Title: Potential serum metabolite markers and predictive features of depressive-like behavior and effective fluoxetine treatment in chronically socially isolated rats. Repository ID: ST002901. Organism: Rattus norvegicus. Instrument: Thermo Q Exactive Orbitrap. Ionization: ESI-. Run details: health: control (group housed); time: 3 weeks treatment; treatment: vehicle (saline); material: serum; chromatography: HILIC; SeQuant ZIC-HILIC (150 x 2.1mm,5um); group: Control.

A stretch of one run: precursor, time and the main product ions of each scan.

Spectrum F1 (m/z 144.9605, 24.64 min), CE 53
56.0357 87
61.4315 90
99.5626 93
104.7924 92
108.7080 100
109.1836 94

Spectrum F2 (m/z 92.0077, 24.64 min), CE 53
54.1655 81
56.0508 77
66.6773 78
67.5544 74
82.4409 100

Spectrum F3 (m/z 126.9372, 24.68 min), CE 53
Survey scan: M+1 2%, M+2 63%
52.1873 28
64.4336 22
82.9467 100
101.8843 25
107.4938 24

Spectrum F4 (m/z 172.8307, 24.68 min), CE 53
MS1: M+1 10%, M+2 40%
52.0863 23
74.3103 23
155.4057 27
158.2282 33
172.8314 100

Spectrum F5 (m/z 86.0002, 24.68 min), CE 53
50.7528 34
52.8481 33
82.9412 36
86.0002 100

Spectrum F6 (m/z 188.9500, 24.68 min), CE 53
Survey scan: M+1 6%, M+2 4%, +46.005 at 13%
52.2348 68
54.4369 66
56.0047 73
73.1395 81
79.5309 80
97.7911 83
105.7493 96
146.4348 100
148.7532 90
153.9408 82

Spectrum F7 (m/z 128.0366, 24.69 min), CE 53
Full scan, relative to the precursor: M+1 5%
56.4560 60
57.3459 61
71.0468 59
74.8394 71
79.9279 54
82.3575 56
123.7187 67
128.0369 100

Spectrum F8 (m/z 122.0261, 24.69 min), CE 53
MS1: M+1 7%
53.9681 37
55.0166 42
61.9882 80
94.0306 81
112.8724 54
122.0261 100

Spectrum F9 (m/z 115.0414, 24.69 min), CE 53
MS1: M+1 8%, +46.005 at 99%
53.6310 67
56.3525 72
91.9743 100
94.7311 83
101.9712 83

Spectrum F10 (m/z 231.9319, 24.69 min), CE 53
50.5581 81
53.9874 88
56.5543 78
69.9591 92
198.5342 100

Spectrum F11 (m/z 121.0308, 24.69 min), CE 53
73.9427 14
104.1420 13
107.8536 16
121.0309 100

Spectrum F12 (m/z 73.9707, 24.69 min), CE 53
56.5565 96
70.6143 100

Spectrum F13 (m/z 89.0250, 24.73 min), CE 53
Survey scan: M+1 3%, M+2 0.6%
71.0140 2
87.0093 2
89.0251 100

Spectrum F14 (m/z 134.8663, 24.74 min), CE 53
51.9825 9
58.8896 9
104.1128 8
134.8667 100

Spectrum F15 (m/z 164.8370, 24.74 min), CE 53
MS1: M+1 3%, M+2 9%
86.4701 14
89.2631 15
164.8373 100

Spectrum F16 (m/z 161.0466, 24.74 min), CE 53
57.0268 66
113.1204 81
143.8721 100

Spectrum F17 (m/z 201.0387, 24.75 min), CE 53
89.0253 100
91.9740 23
136.0860 23
144.1484 22

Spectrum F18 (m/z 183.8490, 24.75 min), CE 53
50.4710 18
53.0198 18
54.2828 19
57.1042 17
57.9755 100
65.3802 18
88.2347 20
102.1963 20
103.8370 22

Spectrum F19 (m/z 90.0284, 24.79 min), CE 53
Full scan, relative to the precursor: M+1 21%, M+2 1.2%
50.2112 3
64.4377 5
65.1997 4
66.0361 4
79.8059 5
90.0285 100

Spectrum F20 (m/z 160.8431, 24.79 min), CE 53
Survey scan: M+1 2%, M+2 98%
83.0981 7
91.9757 8
98.9303 7
160.8434 100

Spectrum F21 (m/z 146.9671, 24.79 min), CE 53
60.7347 4
61.9883 100
84.2137 5
87.9262 8
107.4919 5

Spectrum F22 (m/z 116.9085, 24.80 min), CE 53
73.0298 51
99.9269 100
101.1276 38

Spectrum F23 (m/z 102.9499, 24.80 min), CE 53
57.0343 60
59.0137 100
73.0294 33
81.0837 34

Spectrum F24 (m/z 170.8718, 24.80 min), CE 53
91.9739 100
120.9401 86
144.9230 83

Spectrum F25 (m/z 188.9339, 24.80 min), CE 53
51.2923 76
69.8834 89
79.4967 96
100.4894 85
102.8820 100
103.4942 97
121.6230 98
124.8179 89

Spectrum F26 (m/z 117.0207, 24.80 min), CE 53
57.0498 39
71.0504 54
89.9810 45
99.9267 100

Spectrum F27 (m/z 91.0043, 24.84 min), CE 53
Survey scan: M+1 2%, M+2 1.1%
50.0620 67
56.3489 71
68.6961 100
70.9454 76
76.7752 78
84.6675 88

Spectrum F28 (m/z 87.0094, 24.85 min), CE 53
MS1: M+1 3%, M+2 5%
52.8447 21
59.2898 22
60.2217 22
64.5977 21
83.8921 22
87.0095 100

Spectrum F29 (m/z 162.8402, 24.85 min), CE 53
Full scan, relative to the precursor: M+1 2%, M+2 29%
66.6546 8
90.7076 10
114.7689 11
162.8402 100

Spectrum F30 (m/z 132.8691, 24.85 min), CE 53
51.1273 12
58.9146 12
63.0697 13
95.4592 14
132.8692 100

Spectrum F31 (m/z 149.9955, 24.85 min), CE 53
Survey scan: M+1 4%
50.7215 74
52.1790 79
53.5941 70
56.5798 72
65.5183 76
106.0064 100
140.0330 100

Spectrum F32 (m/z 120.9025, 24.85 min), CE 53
50.8042 82
50.8937 81
60.1262 86
60.1889 78
100.7979 100

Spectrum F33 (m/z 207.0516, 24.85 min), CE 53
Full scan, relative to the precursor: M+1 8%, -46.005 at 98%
51.1782 69
57.9285 79
83.3842 78
83.7851 81
90.2218 100
97.0464 94
101.7899 86
112.2370 96
125.2678 97

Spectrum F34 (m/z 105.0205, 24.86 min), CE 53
53.6810 97
54.6842 100
74.4430 96
83.3985 95
89.9641 98
103.0888 97

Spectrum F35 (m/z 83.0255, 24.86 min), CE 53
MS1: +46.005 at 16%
62.2782 24
65.6614 23
72.6984 27
83.0255 100

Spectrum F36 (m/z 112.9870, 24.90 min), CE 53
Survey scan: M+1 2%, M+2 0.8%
68.9957 100

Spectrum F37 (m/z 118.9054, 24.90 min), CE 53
53.9275 76
60.0558 85
62.9332 86
64.9596 82
67.0877 85
69.0270 98
74.0683 77
83.0426 99
108.9524 100
116.0963 80

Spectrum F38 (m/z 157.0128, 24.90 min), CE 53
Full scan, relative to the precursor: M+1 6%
50.3750 16
85.8829 17
89.0251 100
98.2902 19
126.6866 20
139.9588 20

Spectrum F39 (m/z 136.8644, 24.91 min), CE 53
63.6573 16
65.0396 22
93.0355 100
98.7496 18
136.8641 83

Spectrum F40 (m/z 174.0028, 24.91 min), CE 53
50.9146 12
61.9884 100
85.0444 10
107.0084 13

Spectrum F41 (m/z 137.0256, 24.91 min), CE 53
52.6140 18
54.7582 18
60.1203 20
60.5325 19
60.8698 19
68.6902 19
81.8690 20
93.0353 100
95.4776 24
124.1883 19

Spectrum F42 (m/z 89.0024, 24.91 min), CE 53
71.0140 100
72.9934 20
87.0094 67

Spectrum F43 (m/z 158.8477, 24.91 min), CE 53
53.2918 85
55.8573 74
62.2636 70
66.0027 100
69.2733 70
78.6755 85
78.6978 75
90.3431 74
127.4546 93

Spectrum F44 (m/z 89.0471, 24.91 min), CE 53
71.0139 100
72.9934 15
87.0094 52

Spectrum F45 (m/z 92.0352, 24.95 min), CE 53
57.2743 7
59.1944 7
61.1907 6
61.8333 8
63.1170 7
65.9959 7
66.6206 7
84.3534 7
85.0369 7
92.0353 100

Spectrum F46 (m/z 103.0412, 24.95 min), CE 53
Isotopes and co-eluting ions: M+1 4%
54.0570 28
55.0341 33
57.0345 51
59.0137 100
73.0299 65
74.8865 31
103.0412 88

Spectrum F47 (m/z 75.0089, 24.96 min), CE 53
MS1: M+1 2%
75.0090 100

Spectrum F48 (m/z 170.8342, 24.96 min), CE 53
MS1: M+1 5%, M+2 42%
51.0767 27
55.8661 25
75.1897 30
75.7976 30
78.3316 30
101.9557 31
157.5514 30
170.8342 100

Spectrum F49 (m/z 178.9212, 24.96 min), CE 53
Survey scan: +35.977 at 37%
51.2631 47
55.1776 58
57.9756 100
67.9204 63
111.3605 59
122.8957 71
143.5720 60

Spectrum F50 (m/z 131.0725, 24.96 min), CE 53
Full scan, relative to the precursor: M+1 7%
53.4904 38
64.9503 42
85.0666 100
89.7489 45
101.2165 42
109.3626 42
131.0723 47

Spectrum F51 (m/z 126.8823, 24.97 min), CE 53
58.7566 33
73.4346 33
82.9467 100
97.0231 48
99.3561 38
103.4720 36

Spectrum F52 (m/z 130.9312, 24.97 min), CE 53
56.9319 80
61.9365 73
85.0665 100

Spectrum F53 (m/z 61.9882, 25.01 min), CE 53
61.9883 100

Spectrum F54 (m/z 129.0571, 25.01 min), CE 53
54.0944 34
55.6170 38
64.6331 36
67.5469 42
78.1651 36
84.5959 43
84.9438 100
91.9741 47
109.6940 42

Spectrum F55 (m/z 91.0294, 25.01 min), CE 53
55.3907 38
57.9094 46
63.7643 40
65.6942 42
66.4491 46
77.9758 45
81.3611 48
91.0294 100

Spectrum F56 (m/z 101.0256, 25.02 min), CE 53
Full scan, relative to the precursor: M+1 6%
51.1337 95
56.5117 89
57.6673 92
64.2128 84
68.5539 83
74.1240 82
79.9959 100

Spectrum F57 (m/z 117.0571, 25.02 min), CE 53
71.0501 45
73.0299 43
99.9268 100
117.0573 67

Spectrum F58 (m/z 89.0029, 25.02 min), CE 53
71.0139 100
72.9934 21
87.0095 74

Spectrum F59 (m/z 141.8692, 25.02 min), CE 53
52.1028 51
54.2559 46
62.6881 55
91.9753 100
132.0414 67

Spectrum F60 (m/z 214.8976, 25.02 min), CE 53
50.7566 53
55.1876 57
55.8598 55
56.4296 59
84.8476 64
91.9756 100
121.4275 68
128.6715 72
202.7578 72

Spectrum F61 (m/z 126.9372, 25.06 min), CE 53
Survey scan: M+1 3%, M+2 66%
53.4692 42
58.8429 36
66.1528 44
82.9466 100

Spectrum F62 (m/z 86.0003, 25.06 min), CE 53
56.2995 28
81.1378 29
86.0001 100

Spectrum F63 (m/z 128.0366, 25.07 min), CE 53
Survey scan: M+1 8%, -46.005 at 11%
52.5690 50
56.3295 53
69.9918 51
72.2919 49
112.4878 56
128.0368 100

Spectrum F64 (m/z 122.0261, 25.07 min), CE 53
61.9884 81
70.8999 32
78.9702 33
94.0308 70
122.0266 100

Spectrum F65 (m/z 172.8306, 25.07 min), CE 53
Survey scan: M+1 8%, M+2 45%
69.8789 27
70.0953 28
77.0387 27
91.9726 27
104.0043 29
154.9483 43
172.8320 100

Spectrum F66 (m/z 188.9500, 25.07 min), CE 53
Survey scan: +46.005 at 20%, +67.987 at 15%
52.3376 47
73.9495 48
141.4709 56
144.9598 100
156.5471 52

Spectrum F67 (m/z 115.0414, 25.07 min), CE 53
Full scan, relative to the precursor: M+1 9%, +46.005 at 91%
51.6545 80
60.8502 88
61.1124 100
61.5752 93

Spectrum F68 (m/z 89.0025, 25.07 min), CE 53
71.0140 100
87.0095 70

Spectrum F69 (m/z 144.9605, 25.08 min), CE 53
77.5863 95
84.1482 98
87.1336 97
88.4924 95
93.7784 100
96.6645 93
123.8881 94

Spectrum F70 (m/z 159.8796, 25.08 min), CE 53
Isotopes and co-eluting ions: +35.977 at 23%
55.2407 56
57.9755 55
63.3921 47
81.3299 57
98.4115 57
102.2990 56
109.9569 57
126.6273 61
141.8684 100

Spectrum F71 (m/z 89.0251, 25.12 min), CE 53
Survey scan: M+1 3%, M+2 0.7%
71.0139 3
87.0091 2
89.0251 100

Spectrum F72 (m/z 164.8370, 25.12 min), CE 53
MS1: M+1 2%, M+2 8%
52.2900 15
59.6569 18
65.4312 17
96.2999 20
103.5558 18
105.8222 17
164.8365 100

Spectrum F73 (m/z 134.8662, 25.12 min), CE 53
57.5846 13
69.1401 14
80.4190 13
85.4699 13
108.9301 14
109.7211 13
117.3140 13
134.8667 100

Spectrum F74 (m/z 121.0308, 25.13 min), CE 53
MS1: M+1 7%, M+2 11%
50.6388 15
60.2959 17
69.9629 18
73.3531 19
85.7757 19
87.8197 21
121.0308 100

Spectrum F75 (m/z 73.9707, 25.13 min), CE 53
58.7199 84
64.0651 100

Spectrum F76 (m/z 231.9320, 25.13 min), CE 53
55.0152 84
72.9023 81
76.0555 80
191.1976 100

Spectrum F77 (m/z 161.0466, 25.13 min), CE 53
51.2221 67
59.2556 74
62.5987 74
69.7456 76
80.2665 80
123.4107 100
146.2421 100

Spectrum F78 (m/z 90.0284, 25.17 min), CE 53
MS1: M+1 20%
52.4938 4
62.0185 5
73.9369 6
90.0284 100

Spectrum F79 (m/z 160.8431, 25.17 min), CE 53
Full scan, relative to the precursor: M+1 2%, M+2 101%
50.0634 7
52.1317 7
58.4972 7
85.4494 8
90.5911 8
160.8433 100

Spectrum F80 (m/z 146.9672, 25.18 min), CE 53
61.9883 100
89.0252 5
102.9501 5
127.8610 6

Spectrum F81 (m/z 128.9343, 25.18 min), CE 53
84.9438 100
95.7245 67
97.5963 75
107.3734 67
125.6810 62

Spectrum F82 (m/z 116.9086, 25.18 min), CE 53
67.0122 28
73.0297 43
89.9348 29
99.9266 100

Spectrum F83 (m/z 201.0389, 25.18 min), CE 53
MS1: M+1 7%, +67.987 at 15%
62.9810 32
70.0587 36
81.0337 46
89.0251 100

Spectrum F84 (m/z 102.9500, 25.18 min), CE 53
57.0342 60
59.0136 100
73.0295 75
77.9270 47
88.9636 51

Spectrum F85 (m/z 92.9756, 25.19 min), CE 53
51.9388 94
57.7579 99
61.0148 100
86.8311 99

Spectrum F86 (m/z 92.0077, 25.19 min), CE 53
53.3365 100
70.8495 84
78.3121 99

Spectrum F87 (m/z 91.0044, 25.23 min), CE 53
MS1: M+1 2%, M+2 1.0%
52.1531 100
67.9050 98

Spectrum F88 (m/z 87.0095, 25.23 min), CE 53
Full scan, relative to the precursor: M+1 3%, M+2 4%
54.9666 26
68.8986 28
71.6987 33
80.2085 31
87.0094 100

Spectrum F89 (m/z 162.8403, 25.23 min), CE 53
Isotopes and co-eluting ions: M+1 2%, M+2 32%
57.0208 9
61.8969 9
64.9278 10
65.0770 10
162.8398 100

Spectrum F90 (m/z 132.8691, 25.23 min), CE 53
53.6499 10
56.3051 10
79.1054 10
86.6849 13
87.7110 11
111.5493 14
113.5813 14
125.4948 14
128.4174 13
132.8694 100

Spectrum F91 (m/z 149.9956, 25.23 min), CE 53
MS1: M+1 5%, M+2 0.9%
57.3127 37
59.3996 40
74.8896 37
92.4570 42
99.5235 45
110.2794 46
146.4992 45
149.9955 100

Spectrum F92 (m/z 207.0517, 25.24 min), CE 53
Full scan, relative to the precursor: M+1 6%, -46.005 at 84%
52.5589 72
54.1124 72
55.4957 78
67.3009 97
79.5233 96
183.5833 100

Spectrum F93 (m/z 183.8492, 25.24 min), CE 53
50.9143 20
57.9754 100
108.6524 27
158.7024 29

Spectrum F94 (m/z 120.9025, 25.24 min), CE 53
51.7949 74
91.9756 100
102.5195 87

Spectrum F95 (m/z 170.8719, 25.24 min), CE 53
52.8415 73
64.1741 87
89.6972 85
121.2401 78
122.1672 97
142.1159 100
144.4687 86

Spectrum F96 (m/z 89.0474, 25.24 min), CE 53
71.0140 100
72.9932 17
87.0094 63

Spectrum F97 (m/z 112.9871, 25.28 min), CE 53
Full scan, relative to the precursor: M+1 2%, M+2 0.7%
59.5719 8
68.9958 100

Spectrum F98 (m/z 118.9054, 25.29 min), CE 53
57.5019 78
95.1600 86
97.8895 82
109.9164 100

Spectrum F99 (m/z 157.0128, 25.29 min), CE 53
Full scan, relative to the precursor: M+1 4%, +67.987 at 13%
89.0251 100
118.4507 16
136.6014 22
143.6795 16

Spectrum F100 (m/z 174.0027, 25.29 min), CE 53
61.9883 100
72.2257 7
89.1730 8
91.9748 10
141.6788 8

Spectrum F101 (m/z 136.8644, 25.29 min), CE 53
50.3251 29
57.4133 33
84.4164 33
85.6798 35
91.2815 37
93.0354 100
104.0172 37
105.4349 36
136.8641 82

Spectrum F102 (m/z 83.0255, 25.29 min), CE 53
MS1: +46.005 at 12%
50.7171 38
56.4134 34
59.2902 37
83.0255 100

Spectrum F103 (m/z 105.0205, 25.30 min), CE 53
53.3060 100
59.0138 91
62.9169 92
63.4654 81
74.5942 87

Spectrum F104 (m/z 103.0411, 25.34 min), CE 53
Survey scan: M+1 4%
54.0454 36
57.0344 89
59.0138 100
73.0297 75
77.0752 38
103.0412 75

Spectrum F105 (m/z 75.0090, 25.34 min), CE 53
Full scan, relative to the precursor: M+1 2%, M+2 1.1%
51.7025 10
70.8104 14
75.0089 100

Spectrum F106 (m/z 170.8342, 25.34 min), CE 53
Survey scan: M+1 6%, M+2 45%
57.0509 25
84.9874 37
126.8825 38
170.8343 100

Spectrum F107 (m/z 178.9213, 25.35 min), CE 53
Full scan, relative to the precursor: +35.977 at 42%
50.7113 67
57.9755 100
86.1059 78
117.6574 75

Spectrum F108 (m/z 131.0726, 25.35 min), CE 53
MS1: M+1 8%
53.8069 43
54.4625 48
58.8442 44
63.3332 42
64.1987 46
77.4940 54
84.0287 46
85.0666 61
94.1345 61
131.0727 100

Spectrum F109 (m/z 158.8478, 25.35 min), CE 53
54.1057 80
57.1423 87
57.3459 78
70.0766 90
73.0854 96
77.8193 100
125.6261 93

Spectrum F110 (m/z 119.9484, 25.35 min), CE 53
61.0238 23
61.9882 100
94.9975 19
110.0530 24

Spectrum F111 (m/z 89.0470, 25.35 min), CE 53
71.0139 100
87.0095 58

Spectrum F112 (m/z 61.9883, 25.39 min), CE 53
61.9883 100

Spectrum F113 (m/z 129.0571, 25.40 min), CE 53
54.1847 42
71.9457 42
72.2325 45
74.6901 47
84.9439 100
87.7618 40
95.4121 49
101.9874 47
109.1992 43

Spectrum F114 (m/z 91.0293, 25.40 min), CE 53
66.2302 31
83.6339 34
88.6402 34
91.0293 100

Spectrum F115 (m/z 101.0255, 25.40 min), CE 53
51.3042 69
54.4915 78
54.8581 85
61.2970 91
73.3368 86
80.0107 83
80.9907 100
85.1194 81
92.1686 91

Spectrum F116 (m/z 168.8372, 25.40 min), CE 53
51.1363 76
54.1637 100
61.2007 84
77.8155 92
87.3214 93
87.9009 94
156.1468 99

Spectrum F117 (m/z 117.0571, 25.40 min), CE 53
67.9030 38
73.0298 69
99.9270 100
114.0005 48

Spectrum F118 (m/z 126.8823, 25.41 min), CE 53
59.2217 24
62.8821 22
64.2017 22
65.5454 25
74.8202 27
76.1989 25
80.6910 25
82.9466 100
84.5641 24
122.8215 29
